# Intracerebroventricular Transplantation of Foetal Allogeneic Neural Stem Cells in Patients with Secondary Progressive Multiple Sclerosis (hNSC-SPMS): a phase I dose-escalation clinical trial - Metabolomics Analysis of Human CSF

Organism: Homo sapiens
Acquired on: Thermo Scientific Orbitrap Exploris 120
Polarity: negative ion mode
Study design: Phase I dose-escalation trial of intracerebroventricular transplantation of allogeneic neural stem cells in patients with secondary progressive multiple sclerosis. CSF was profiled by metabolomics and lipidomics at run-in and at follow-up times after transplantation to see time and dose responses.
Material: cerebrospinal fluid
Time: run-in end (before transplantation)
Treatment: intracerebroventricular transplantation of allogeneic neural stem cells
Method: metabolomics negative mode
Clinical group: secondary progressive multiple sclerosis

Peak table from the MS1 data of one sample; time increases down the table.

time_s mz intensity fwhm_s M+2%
38 551.993 1.1e5 2 -
38 496.994 1.0e5 2 -
38 640.332 9.2e4 2 -
38 180.902 9.2e4 3 -
38 787.001 9.1e4 1 -
38 871.345 8.5e4 2 -
38 283.919 8.2e4 4 -
38 553.326 8.2e4 2 -
38 640.998 7.5e4 2 -
38 225.062 7.5e4 3 -
38 149.046 2.1e5 3 -
38 170.832 1.7e5 2 -
38 423.074 1.6e5 3 -
38 783.006 1.5e5 2 101
38 835.343 1.4e5 2 -
38 659.332 1.3e5 2 -
38 784.338 1.3e5 1 -
38 462.990 1.2e5 2 -
38 872.676 1.2e5 2 -
38 236.068 1.2e5 3 -
38 99.009 1.1e5 4 -
38 837.507 9.9e4 2 -
38 498.325 9.9e4 2 -
38 552.659 9.5e4 2 -
38 945.012 8.9e4 2 -
38 658.666 8.7e4 2 -
38 178.859 7.9e4 3 -
38 341.916 6.7e4 2 -
38 105.019 9.9e5 3 -
38 142.973 5.5e5 3 -
38 571.112 5.3e5 4 54
38 195.976 3.5e5 2 -
38 838.007 3.4e5 2 46
38 193.979 3.1e5 2 -
38 87.973 2.7e5 3 -
38 836.675 2.7e5 1 -
38 836.009 2.7e5 1 -
38 838.672 2.5e5 1 -
38 645.131 2.4e5 3 -
38 365.246 2.1e5 4 -
38 197.973 2.1e5 2 -
38 89.970 2.1e5 3 -
38 695.332 1.7e5 2 -
38 131.035 1.7e5 6 -
38 254.078 1.6e5 3 -
38 696.665 1.6e5 2 -
38 307.115 1.6e5 3 -
38 259.013 1.5e5 3 -
38 125.946 1.3e5 2 -
38 409.986 1.2e5 2 -
38 288.778 1.2e5 3 -
38 659.998 1.2e5 2 -
38 551.328 1.1e5 2 -
38 515.992 1.1e5 2 -
38 872.010 1.0e5 2 -
38 730.003 1.0e5 1 -
38 765.338 1.0e5 2 -
38 248.979 1.0e5 4 -
38 177.860 8.9e4 2 -
38 675.668 8.7e4 1 -
38 785.668 8.6e4 1 -
38 331.480 8.3e4 2 -
38 781.673 8.2e4 2 -
38 354.986 8.0e4 2 -
38 464.986 7.9e4 2 -
38 367.243 7.8e4 2 -
38 461.991 7.7e4 2 -
38 874.007 7.3e4 2 -
38 337.078 7.0e4 1 -
38 677.000 6.3e4 2 -
38 303.943 6.3e4 4 -
39 167.834 1.2e6 4 -
39 148.864 1.2e6 1 -
39 497.093 7.4e5 4 53
39 70.946 5.1e5 3 -
39 140.976 5.0e5 3 -
39 72.943 3.7e5 3 -
39 170.829 3.4e5 3 -
39 80.975 3.2e5 4 -
39 82.972 1.8e5 4 -
39 647.128 1.7e5 3 -
39 123.949 1.4e5 2 -
39 248.966 1.0e5 2 -
39 575.106 1.0e5 3 -
39 290.088 9.0e4 3 -
39 74.940 8.8e4 2 -
39 140.012 6.6e4 2 -
39 264.781 7.7e5 1 -
39 260.787 6.6e5 1 -
39 154.934 6.5e5 1 -
39 182.947 5.8e5 1 -
39 184.944 5.2e5 1 -
39 160.842 1.6e5 1 -
40 390.709 1.2e6 1 -
40 450.665 5.3e5 1 -
40 784.511 4.3e5 1 -
40 508.624 1.4e6 1 -
40 682.500 1.3e6 1 -
40 332.751 1.3e6 1 -
40 282.778 6.9e5 1 -
